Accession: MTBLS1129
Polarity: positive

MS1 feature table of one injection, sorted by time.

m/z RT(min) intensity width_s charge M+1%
300.289 7.22 2.5e3 3 - -
723.496 7.22 2.2e3 4 - -
926.558 7.22 2.1e3 2 1 55
484.251 7.23 1.5e4 4 - -
488.538 7.23 1.4e4 2 - -
969.598 7.23 1.4e4 3 1 51
450.332 7.23 1.3e4 3 1 25
534.302 7.23 9.3e3 4 1 39
392.290 7.23 8.7e3 3 1 21
931.651 7.23 6.9e3 2 1 51
567.270 7.23 6.7e3 5 1 30
478.327 7.23 6.6e3 13 - -
778.537 7.23 6.6e3 4 1 38
705.584 7.23 6.4e3 24 - -
477.314 7.23 6.4e3 3 2 56
463.255 7.23 6.2e3 4 1 23
265.166 7.23 5.0e3 4 2 52
893.559 7.23 4.9e3 4 1 48
513.262 7.23 4.0e3 3 2 65
425.300 7.23 3.9e3 3 - -
244.651 7.23 3.9e3 3 - -
504.777 7.23 3.8e3 3 1 46
953.628 7.23 3.7e3 3 1 69
987.565 7.23 3.7e3 2 1 52
447.283 7.23 3.7e3 4 - -
294.617 7.23 3.2e3 4 2 36
975.608 7.23 2.9e3 3 1 53
472.337 7.23 2.9e3 3 - -
796.583 7.23 2.9e3 1 - -
514.263 7.23 2.8e3 3 2 59
774.611 7.23 2.3e3 17 1 41
312.325 7.24 1.5e4 3 1 21
448.317 7.24 1.4e4 3 - -
253.652 7.24 1.3e4 3 2 27
467.938 7.24 9.1e3 2 - -
546.341 7.24 8.9e3 3 1 28
502.260 7.24 8.4e3 4 1 16
572.261 7.24 7.4e3 4 - -
261.646 7.24 6.5e3 4 - -
282.140 7.24 6.3e3 4 - -
283.141 7.24 4.0e3 3 - -
991.579 7.24 3.7e3 2 1 37
423.285 7.24 3.5e3 3 - -
563.270 7.24 3.4e3 4 - -
953.620 7.24 3.4e3 3 1 76
479.243 7.24 3.2e3 4 - -
753.519 7.24 2.8e3 5 - -
552.297 7.24 2.8e3 4 - -
833.587 7.24 2.6e3 16 - -
496.284 7.24 2.4e3 3 2 84
706.533 7.24 2.4e3 8 - -
603.927 7.24 2.3e3 4 1 48
507.331 7.25 5.5e3 3 2 51
508.608 7.25 3.7e3 2 - -
506.827 7.25 2.3e3 2 - -
273.663 7.25 9.7e3 3 2 53
473.300 7.25 5.3e3 3 - -
733.404 7.25 4.2e3 3 1 47
379.282 7.25 4.2e3 3 - -
617.351 7.25 2.1e3 3 - -
401.265 7.26 4.0e3 3 - -
510.622 7.26 4.0e3 2 - -
594.344 7.26 3.4e3 3 1 31
592.331 7.26 2.4e3 3 - -
274.673 7.26 1.5e4 4 2 31
388.393 7.26 5.4e3 3 1 27
383.282 7.26 2.2e3 3 - -
374.302 7.27 4.9e3 4 1 22
282.635 7.27 4.9e3 5 - -
445.121 7.27 4.0e3 2 1 35
282.277 7.27 2.9e3 4 - -
818.589 7.28 2.8e3 3 1 38
437.190 7.28 2.9e3 4 - -
317.179 7.29 2.6e3 3 - -
742.558 7.29 2.4e3 3 - -
391.777 7.30 2.1e3 40 - -
751.413 7.31 6.9e3 3 - -
229.142 7.31 4.0e3 22 - -
504.400 7.31 2.3e3 2 - -
255.945 7.31 2.5e3 5 - -
514.323 7.32 5.1e3 4 - -
747.601 7.32 2.2e3 17 - -
514.328 7.32 5.4e3 4 - -
548.408 7.32 2.4e3 29 - -
143.959 7.33 6.6e3 21 - -
225.911 7.33 5.6e3 7 - -
534.391 7.33 2.7e3 69 - -
377.265 7.33 6.2e3 3 1 21
337.271 7.33 5.1e3 4 - -
263.237 7.33 5.0e3 3 - -
439.235 7.33 4.8e3 3 1 24
245.227 7.33 2.6e3 3 - -
167.986 7.33 2.5e3 45 - -
355.283 7.34 4.6e3 8 1 35
536.410 7.34 3.4e3 3 - -
691.456 7.35 2.9e3 4 1 54
236.073 7.35 2.2e3 3 - -
686.505 7.35 8.7e3 3 1 35
217.104 7.35 6.3e3 8 - -
413.270 7.35 6.0e3 21 - -
